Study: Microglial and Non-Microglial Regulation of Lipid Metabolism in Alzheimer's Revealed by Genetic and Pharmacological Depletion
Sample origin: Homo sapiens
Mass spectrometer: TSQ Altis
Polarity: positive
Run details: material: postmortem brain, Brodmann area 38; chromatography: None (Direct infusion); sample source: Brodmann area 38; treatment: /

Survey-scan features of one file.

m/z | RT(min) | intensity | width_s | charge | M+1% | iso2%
370.3 | 0.05 | 3.6e5 | 3 | - | - | -
379.2 | 0.07 | 1.7e6 | 2 | 1 | 38 | -
243.0 | 0.07 | 1.5e6 | 3 | - | - | -
338.1 | 0.07 | 1.5e6 | 3 | - | - | -
225.0 | 0.07 | 1.3e6 | 3 | - | - | -
282.1 | 0.07 | 1.3e6 | 3 | - | - | -
448.3 | 0.07 | 9.3e5 | 3 | - | - | -
411.3 | 0.07 | 8.4e5 | 3 | - | - | -
309.1 | 0.07 | 8.3e5 | 3 | - | - | -
570.4 | 0.07 | 8.1e5 | 4 | 1 | 32 | -
497.3 | 0.07 | 6.7e5 | 3 | - | - | -
465.2 | 0.07 | 5.4e5 | 3 | - | - | -
593.3 | 0.07 | 5.3e5 | 3 | - | - | -
378.2 | 0.07 | 5.1e5 | 2 | - | - | -
345.1 | 0.07 | 5.0e5 | 4 | - | - | -
412.2 | 0.07 | 4.8e5 | 3 | - | - | -
450.3 | 0.07 | 4.8e5 | 3 | - | - | -
485.2 | 0.07 | 4.6e5 | 3 | - | - | -
536.4 | 0.07 | 3.9e5 | 3 | - | - | -
308.2 | 0.07 | 3.7e5 | 3 | - | - | -
486.3 | 0.07 | 3.4e5 | 3 | - | - | -
301.1 | 0.08 | 4.5e6 | 3 | 1 | 13 | -
230.1 | 0.08 | 2.2e6 | 4 | - | - | -
524.3 | 0.08 | 1.6e6 | 3 | 1 | 51 | -
417.2 | 0.08 | 1.6e6 | 3 | - | - | -
582.4 | 0.08 | 1.1e6 | 3 | - | - | -
583.3 | 0.08 | 8.8e5 | 3 | - | - | -
418.2 | 0.08 | 8.5e5 | 6 | - | - | -
361.2 | 0.08 | 6.8e5 | 3 | - | - | -
232.1 | 0.08 | 6.7e5 | 3 | - | - | -
419.2 | 0.08 | 5.1e5 | 3 | 1 | 33 | -
320.1 | 0.08 | 4.4e5 | 3 | - | - | -
362.2 | 0.08 | 3.5e5 | 3 | - | - | -
366.2 | 0.09 | 5.7e6 | 3 | 1 | 34 | 17
209.1 | 0.09 | 1.5e6 | 3 | - | - | -
291.1 | 0.09 | 1.4e6 | 3 | 1 | 12 | -
311.1 | 0.09 | 1.4e6 | 3 | - | - | -
404.2 | 0.09 | 1.2e6 | 3 | - | - | -
580.4 | 0.09 | 1.0e6 | 2 | - | - | -
431.3 | 0.09 | 8.9e5 | 2 | - | - | -
581.4 | 0.09 | 8.3e5 | 3 | - | - | -
491.3 | 0.09 | 7.4e5 | 3 | - | - | -
293.1 | 0.09 | 6.4e5 | 3 | - | - | -
405.2 | 0.09 | 5.8e5 | 3 | 1 | 23 | -
210.0 | 0.09 | 5.7e5 | 3 | - | - | -
542.3 | 0.09 | 4.3e5 | 3 | - | - | -
594.4 | 0.09 | 4.1e5 | 3 | - | - | -
260.1 | 0.09 | 3.8e5 | 3 | - | - | -
284.0 | 0.11 | 4.3e6 | 3 | - | - | -
323.2 | 0.11 | 1.2e6 | 3 | 1 | 25 | -
270.1 | 0.11 | 1.1e6 | 3 | - | - | -
449.3 | 0.11 | 9.6e5 | 3 | - | - | -
424.4 | 0.11 | 6.8e5 | 6 | 1 | 9 | -
539.3 | 0.11 | 6.4e5 | 3 | - | - | -
382.1 | 0.11 | 6.3e5 | 3 | - | - | -
540.3 | 0.11 | 5.6e5 | 3 | - | - | -
383.2 | 0.11 | 4.3e5 | 3 | - | - | -
336.1 | 0.11 | 4.1e5 | 3 | - | - | -
506.3 | 0.11 | 4.0e5 | 3 | - | - | -
557.3 | 0.11 | 3.2e5 | 7 | - | - | -
504.3 | 0.12 | 1.6e6 | 3 | - | - | -
473.3 | 0.12 | 1.6e6 | 3 | - | - | -
503.3 | 0.12 | 1.5e6 | 3 | - | - | -
384.2 | 0.12 | 1.3e6 | 3 | - | - | -
309.1 | 0.12 | 1.1e6 | 3 | - | - | -
385.2 | 0.12 | 9.8e5 | 3 | - | - | -
341.2 | 0.12 | 8.6e5 | 3 | 1 | 18 | -
461.3 | 0.12 | 7.3e5 | 3 | - | - | -
402.2 | 0.12 | 6.4e5 | 2 | - | - | -
574.4 | 0.12 | 6.0e5 | 4 | - | - | -
472.4 | 0.12 | 5.8e5 | 3 | - | - | -
401.3 | 0.12 | 5.2e5 | 2 | - | - | -
460.3 | 0.12 | 4.9e5 | 5 | - | - | -
200.2 | 0.12 | 4.5e5 | 9 | - | - | -
575.3 | 0.12 | 4.0e5 | 3 | - | - | -
549.3 | 0.12 | 4.0e5 | 3 | - | - | -
274.1 | 0.12 | 3.9e5 | 3 | - | - | -
268.0 | 0.13 | 3.0e6 | 3 | - | - | -
269.1 | 0.13 | 2.3e6 | 4 | - | - | -
584.5 | 0.13 | 1.5e6 | 4 | - | - | -
497.3 | 0.13 | 1.2e6 | 3 | 1 | 31 | -
207.0 | 0.13 | 1.2e6 | 3 | - | - | -
496.4 | 0.13 | 1.2e6 | 3 | - | - | -
400.2 | 0.13 | 1.2e6 | 3 | - | - | -
585.5 | 0.13 | 9.4e5 | 3 | - | - | -
350.2 | 0.13 | 8.7e5 | 3 | - | - | -
399.4 | 0.13 | 8.0e5 | 3 | - | - | -
271.1 | 0.13 | 7.8e5 | 5 | 1 | 25 | -
583.5 | 0.13 | 7.3e5 | 3 | - | - | -
434.3 | 0.13 | 7.2e5 | 6 | - | - | -
267.2 | 0.13 | 7.1e5 | 3 | - | - | -
325.1 | 0.13 | 6.9e5 | 6 | - | - | -
351.1 | 0.13 | 5.7e5 | 3 | - | - | -
511.3 | 0.13 | 4.4e5 | 4 | - | - | -
330.2 | 0.13 | 3.7e5 | 4 | - | - | -
305.1 | 0.15 | 5.2e6 | 3 | 1 | 8 | -
304.2 | 0.15 | 3.0e6 | 3 | - | - | -
321.1 | 0.15 | 2.1e6 | 3 | - | - | -
467.3 | 0.15 | 1.8e6 | 3 | - | - | -
468.3 | 0.15 | 1.4e6 | 3 | - | - | -
